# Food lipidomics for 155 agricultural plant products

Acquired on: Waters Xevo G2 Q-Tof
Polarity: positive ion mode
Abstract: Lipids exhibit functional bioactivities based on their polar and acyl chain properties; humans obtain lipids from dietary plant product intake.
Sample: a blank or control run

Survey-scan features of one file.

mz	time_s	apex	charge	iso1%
155.122	3	6.1e2	-	-
146.981	3	4.1e2	-	-
190.958	4	6.8e2	-	-
124.086	6	2.4e2	-	-
155.981	6	5.6e2	-	-
169.131	6	2.7e2	-	-
149.025	7	2.7e2	-	-
195.140	7	2.9e2	-	-
391.293	8	2.3e2	-	-
182.986	8	6.2e2	-	-
215.025	8	2.2e2	-	-
146.984	9	2.6e2	-	-
155.981	10	5.5e2	-	-
207.159	10	2.0e2	-	-
149.021	11	3.5e2	-	-
129.103	11	2.5e2	-	-
207.153	12	3.3e2	-	-
149.025	12	3.1e2	-	-
199.167	12	4.2e2	-	-
219.174	12	2.4e2	-	-
169.135	13	3.3e2	-	-
146.982	14	2.9e2	-	-
206.073	15	4.0e2	-	-
241.209	15	4.0e2	-	-
199.129	15	2.1e2	-	-
213.190	15	3.0e2	-	-
267.148	15	2.6e2	-	-
237.111	15	4.3e2	-	-
217.117	15	3.9e2	-	-
215.124	16	4.9e2	-	-
149.025	16	3.6e2	-	-
133.091	16	2.2e2	-	-
135.101	16	2.1e2	-	-
117.092	16	5.6e2	-	-
199.170	16	4.9e2	-	-
217.108	16	2.9e2	-	-
213.184	16	2.8e2	-	-
173.117	16	4.6e2	-	-
240.166	16	4.0e2	-	-
129.052	16	2.4e2	-	-
